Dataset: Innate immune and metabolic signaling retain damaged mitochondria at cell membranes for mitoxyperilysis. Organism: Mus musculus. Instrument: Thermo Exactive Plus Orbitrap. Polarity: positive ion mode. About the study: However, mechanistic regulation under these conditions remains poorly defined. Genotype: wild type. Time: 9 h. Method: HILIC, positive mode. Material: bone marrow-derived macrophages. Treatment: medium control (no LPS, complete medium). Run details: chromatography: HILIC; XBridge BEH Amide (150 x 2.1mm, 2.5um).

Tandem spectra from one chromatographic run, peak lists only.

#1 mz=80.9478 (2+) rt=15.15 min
51.490 / 4
68.669 / 4
69.906 / 4
80.948 / 100
84.862 / 5
87.263 / 4
90.690 / 5
91.623 / 25
92.599 / 4
97.753 / 4

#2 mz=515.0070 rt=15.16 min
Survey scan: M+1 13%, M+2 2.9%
104.992 / 100
186.995 / 67
268.998 / 4

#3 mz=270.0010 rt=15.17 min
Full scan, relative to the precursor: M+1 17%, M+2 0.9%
104.992 / 100
105.996 / 50

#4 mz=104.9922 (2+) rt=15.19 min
59.897 / 64
61.301 / 76
62.155 / 59
90.761 / 79
99.490 / 81
103.418 / 100
111.999 / 73
115.866 / 93

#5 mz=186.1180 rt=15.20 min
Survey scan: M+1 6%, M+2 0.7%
86.954 / 1
99.974 / 1
130.862 / 1
158.095 / 1
186.118 / 100

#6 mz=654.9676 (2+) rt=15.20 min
80.948 / 34
104.992 / 95
162.951 / 6
186.995 / 100
244.954 / 29
268.998 / 20

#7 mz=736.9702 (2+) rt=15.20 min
80.948 / 24
104.992 / 76
162.951 / 5
186.995 / 100
244.954 / 37
268.998 / 37

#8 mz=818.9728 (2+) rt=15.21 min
80.948 / 18
104.992 / 59
162.951 / 4
186.995 / 100
244.954 / 49
268.998 / 58

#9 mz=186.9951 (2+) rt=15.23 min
104.992 / 100

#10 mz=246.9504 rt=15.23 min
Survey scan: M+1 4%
82.945 / 100
104.992 / 46

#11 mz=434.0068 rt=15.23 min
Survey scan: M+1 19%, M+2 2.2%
104.992 / 100
105.996 / 24
186.995 / 16
187.999 / 11

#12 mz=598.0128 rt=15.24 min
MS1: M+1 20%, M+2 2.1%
104.992 / 100
105.996 / 16
186.995 / 79
187.999 / 30
268.998 / 8
270.001 / 6

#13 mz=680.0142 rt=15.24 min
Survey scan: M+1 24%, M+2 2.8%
104.992 / 69
105.996 / 10
186.995 / 100
187.999 / 32
268.998 / 26
270.001 / 15

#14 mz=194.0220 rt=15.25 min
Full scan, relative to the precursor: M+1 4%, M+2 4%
194.022 / 100

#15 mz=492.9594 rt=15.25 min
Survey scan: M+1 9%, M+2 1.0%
82.945 / 42
104.992 / 100
164.948 / 5
186.995 / 42
246.951 / 6

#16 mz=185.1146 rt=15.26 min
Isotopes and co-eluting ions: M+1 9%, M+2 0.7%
55.967 / 1
79.010 / 1
82.042 / 1
93.974 / 1
185.115 / 100

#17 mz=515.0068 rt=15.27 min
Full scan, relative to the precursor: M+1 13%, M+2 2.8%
104.992 / 100
186.995 / 68
268.998 / 4

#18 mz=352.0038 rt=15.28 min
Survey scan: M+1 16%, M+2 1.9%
104.992 / 100
105.996 / 33
186.995 / 8
187.999 / 7

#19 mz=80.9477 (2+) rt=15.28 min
58.935 / 1
60.005 / 1
62.087 / 1
62.130 / 1
65.549 / 1
69.644 / 1
74.629 / 2
76.230 / 2
80.948 / 100
85.889 / 1
91.623 / 1
91.838 / 1
95.974 / 1
99.927 / 1

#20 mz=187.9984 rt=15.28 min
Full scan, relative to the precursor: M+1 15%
104.992 / 98
105.996 / 100

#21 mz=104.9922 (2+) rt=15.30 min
53.400 / 73
60.964 / 80
63.050 / 100
72.895 / 76
89.697 / 95
93.591 / 90
107.946 / 100
121.077 / 89

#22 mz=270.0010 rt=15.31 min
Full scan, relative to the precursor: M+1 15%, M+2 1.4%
104.992 / 100
105.996 / 50

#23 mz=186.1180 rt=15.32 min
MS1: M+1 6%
94.040 / 1
108.893 / 1
118.847 / 1
186.118 / 100

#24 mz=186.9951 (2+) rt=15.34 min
91.622 / 4
104.992 / 100

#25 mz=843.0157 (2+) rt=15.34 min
104.992 / 44
186.995 / 100
268.998 / 66

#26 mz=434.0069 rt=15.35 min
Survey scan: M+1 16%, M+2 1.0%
104.992 / 100
105.996 / 24
186.995 / 15
187.999 / 11

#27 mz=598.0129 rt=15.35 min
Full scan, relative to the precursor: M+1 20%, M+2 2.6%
104.992 / 100
105.996 / 16
186.995 / 79
187.999 / 31
268.998 / 8
270.001 / 6

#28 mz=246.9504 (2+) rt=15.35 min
82.945 / 100
104.992 / 47

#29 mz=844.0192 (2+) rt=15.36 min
104.992 / 52
105.996 / 5
186.995 / 100
187.999 / 23
268.998 / 60
270.001 / 21

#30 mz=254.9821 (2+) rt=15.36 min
90.977 / 27
104.992 / 100
